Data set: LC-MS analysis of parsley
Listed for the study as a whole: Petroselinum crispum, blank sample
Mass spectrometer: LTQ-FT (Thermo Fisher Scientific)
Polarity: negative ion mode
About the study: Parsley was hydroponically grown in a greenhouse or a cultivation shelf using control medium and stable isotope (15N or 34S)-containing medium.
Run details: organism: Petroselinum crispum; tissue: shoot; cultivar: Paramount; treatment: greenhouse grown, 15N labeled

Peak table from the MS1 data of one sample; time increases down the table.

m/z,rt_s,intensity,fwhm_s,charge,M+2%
699.381,2720,8.4e4,12,1,-
781.350,2720,5.4e4,14,1,-
485.167,2720,4.3e4,16,1,-
547.204,2720,4.2e4,12,1,-
883.381,2720,4.0e4,12,1,-
697.162,2720,3.8e4,16,1,-
827.297,2720,2.7e4,10,1,-
813.377,2720,2.2e4,14,1,-
780.231,2720,1.7e4,16,-,-
635.126,2722,6.8e4,16,1,-
813.187,2722,5.6e4,20,1,-
593.282,2722,3.7e4,39,1,-
611.162,2722,2.8e4,14,1,-
650.060,2722,2.2e4,25,-,-
697.265,2722,2.1e4,28,1,-
567.172,2724,4.9e4,14,1,-
763.267,2724,3.1e4,16,1,-
839.297,2724,2.9e4,18,1,-
1089.330,2724,2.2e4,10,1,-
1093.340,2724,2.2e4,18,1,-
493.229,2724,1.8e4,12,-,-
901.428,2724,1.7e4,16,1,-
827.355,2728,7.1e4,14,1,10
515.177,2728,6.7e4,14,1,-
549.220,2728,5.4e4,16,1,-
425.146,2728,4.2e4,12,1,-
561.183,2728,2.9e4,14,-,-
997.320,2728,2.6e4,10,1,-
919.346,2728,2.3e4,20,-,-
855.287,2728,1.7e4,14,1,-
465.271,2730,6.6e4,12,1,-
761.251,2730,6.3e4,14,1,-
1247.368,2730,5.2e4,10,1,24
1125.294,2730,4.3e4,12,1,-
521.334,2730,4.1e4,12,1,-
599.256,2730,2.9e4,12,1,-
781.218,2730,2.8e4,10,1,-
549.183,2730,2.4e4,18,-,-
967.476,2730,2.2e4,12,-,-
497.167,2730,2.2e4,20,-,-
819.329,2730,1.9e4,10,-,-
895.381,2730,1.7e4,20,1,-
953.496,2732,5.2e4,10,1,-
947.339,2732,5.1e4,10,1,-
897.434,2732,3.8e4,10,1,-
857.309,2732,3.4e4,10,1,-
465.198,2732,3.0e4,15,-,-
935.414,2732,2.0e4,17,1,-
897.193,2732,1.8e4,12,1,-
897.360,2732,1.8e4,10,-,-
683.219,2732,1.7e4,13,-,-
995.305,2734,5.6e4,10,-,-
345.156,2734,5.5e4,16,1,-
927.277,2734,5.0e4,10,1,-
659.183,2734,4.6e4,16,1,-
913.262,2734,4.3e4,13,1,-
877.372,2734,4.3e4,10,-,-
933.433,2734,4.1e4,10,1,-
847.325,2734,4.1e4,13,1,-
849.341,2734,3.8e4,18,1,-
1295.485,2734,3.5e4,10,1,-
1227.306,2734,3.2e4,10,1,-
1105.232,2734,2.2e4,10,-,-
741.261,2734,2.1e4,10,-,-
327.145,2734,1.7e4,10,-,-
633.241,2736,7.2e4,18,1,-
589.251,2736,3.8e4,13,1,-
827.262,2736,3.4e4,16,1,-
863.293,2736,3.1e4,13,-,-
947.413,2736,3.1e4,11,-,-
1243.359,2736,2.9e4,13,1,-
617.173,2736,2.9e4,10,-,-
1065.405,2736,2.7e4,13,1,-
1091.349,2736,2.5e4,13,1,-
959.376,2736,2.4e4,8,-,-
877.299,2736,2.2e4,8,-,-
863.203,2736,2.2e4,13,1,-
935.341,2736,2.1e4,16,1,-
937.284,2736,2.0e4,9,-,-
1095.322,2736,1.8e4,8,-,-
1137.357,2736,1.8e4,20,-,-
367.097,2736,1.8e4,9,-,-
615.194,2738,9.5e4,22,1,-
325.093,2738,7.9e4,9,1,-
705.190,2738,6.6e4,18,1,-
651.158,2738,5.4e4,16,1,-
1127.311,2738,5.4e4,11,1,-
1071.286,2738,4.7e4,16,1,-
1097.301,2738,4.0e4,16,1,-
885.303,2738,3.3e4,16,1,-
1029.274,2738,2.5e4,16,-,-
985.321,2738,2.0e4,11,-,-
1045.342,2741,8.3e4,14,1,14
1223.298,2741,7.5e4,14,1,22
843.230,2741,6.8e4,13,1,-
1333.466,2741,4.9e4,11,1,-
1129.327,2741,4.3e4,14,1,-
1117.290,2741,4.1e4,18,1,-
469.117,2741,2.9e4,10,1,-
480.470,2741,2.7e4,53,-,-
1087.316,2741,2.1e4,14,-,-
921.244,2741,1.7e4,16,-,-
1235.298,2744,7.1e4,14,1,33
621.147,2744,7.0e4,16,1,-
1175.334,2744,6.7e4,12,1,-
1103.385,2744,6.2e4,16,1,-
581.617,2744,5.7e4,12,-,-
526.226,2744,5.4e4,12,-,-
901.268,2744,5.4e4,16,1,-
650.040,2744,5.0e4,16,-,-
1281.340,2744,4.8e4,14,1,33
1371.447,2744,4.6e4,14,1,-
824.174,2744,4.6e4,10,-,-
613.928,2744,4.3e4,12,-,-
690.666,2744,4.3e4,16,-,-
736.710,2744,3.6e4,16,-,-
480.465,2744,3.6e4,14,-,-
552.536,2744,3.3e4,12,-,-
1105.037,2744,3.0e4,12,-,-
442.030,2744,2.8e4,18,-,-
413.097,2744,2.6e4,18,-,-
850.044,2744,2.5e4,12,-,-
347.104,2744,2.4e4,10,-,-
920.874,2744,2.4e4,12,-,-
413.102,2744,2.1e4,16,-,-
502.307,2744,2.1e4,24,-,-
163.040,2744,1.8e4,16,-,-
823.221,2744,1.7e4,18,-,-
381.061,2744,1.6e4,23,-,-
1409.425,2746,6.7e4,10,1,40
581.635,2746,4.4e4,50,-,-
650.062,2746,3.8e4,22,-,-
176.252,2746,2.9e4,12,-,-
759.206,2746,2.8e4,14,-,-
367.109,2746,1.7e4,18,-,-
933.361,2748,5.2e4,14,1,-
470.131,2748,5.2e4,14,-,-
1137.401,2748,3.8e4,14,1,-
940.234,2748,3.7e4,14,-,-
1079.358,2748,3.5e4,12,1,-
1105.060,2748,3.3e4,50,-,-
442.036,2748,2.5e4,28,-,-
1259.297,2748,2.5e4,11,-,-
409.295,2748,2.3e4,42,-,-
469.115,2748,2.2e4,16,-,-
881.163,2748,2.1e4,12,1,-
1004.605,2748,1.9e4,52,-,-
1167.510,2748,1.6e4,16,-,-
581.628,2750,7.2e4,22,-,-
526.237,2750,7.1e4,11,-,-
650.052,2750,6.2e4,33,-,-
613.944,2750,5.6e4,42,-,-
875.319,2750,4.8e4,16,1,16
480.479,2750,4.8e4,15,-,-
1387.346,2750,4.6e4,7,1,-
690.684,2750,4.6e4,35,-,-
552.549,2750,4.4e4,18,-,-
1381.316,2750,4.2e4,28,-,-
736.729,2750,4.2e4,29,-,-
442.042,2750,3.4e4,15,-,-
409.300,2750,2.9e4,15,-,-
463.219,2750,2.8e4,11,-,-
920.896,2750,2.5e4,21,-,-
667.256,2750,2.5e4,11,-,-
850.062,2750,2.4e4,54,-,-
789.344,2750,2.4e4,31,-,-
381.071,2750,2.4e4,27,-,-
502.319,2750,2.2e4,29,-,-
347.118,2750,2.2e4,13,-,-
356.488,2750,2.1e4,40,-,-
334.879,2750,1.8e4,22,-,-
469.125,2752,5.8e4,11,-,-
1286.337,2752,4.4e4,6,-,-
915.351,2752,4.0e4,13,1,-
1315.861,2752,3.4e4,6,-,-
973.393,2752,3.2e4,13,1,-
1257.818,2752,2.7e4,6,-,-
1316.366,2752,2.4e4,11,-,-
1075.332,2752,2.4e4,9,-,-
769.191,2755,7.8e4,33,1,-
798.213,2755,7.2e4,11,2,-
503.250,2755,2.0e4,18,-,-
549.256,2757,5.6e4,11,1,-
605.188,2757,3.4e4,19,-,-
1472.388,2757,3.0e4,9,3,-
563.122,2759,5.3e4,13,-,-
845.440,2759,2.2e4,16,-,-
581.643,2759,1.9e4,61,-,-
923.229,2759,1.6e4,16,-,-
1130.296,2761,6.5e4,28,-,-
1175.300,2761,5.4e4,24,-,-
627.133,2761,4.1e4,24,1,-
982.329,2761,3.0e4,47,-,-
345.156,2761,2.1e4,22,-,-
626.136,2763,4.3e4,22,-,-
1169.335,2763,4.0e4,19,1,-
847.220,2763,3.9e4,24,-,-
599.117,2763,3.3e4,30,-,-
1460.059,2763,2.0e4,20,-,-
563.125,2766,6.2e4,19,1,-
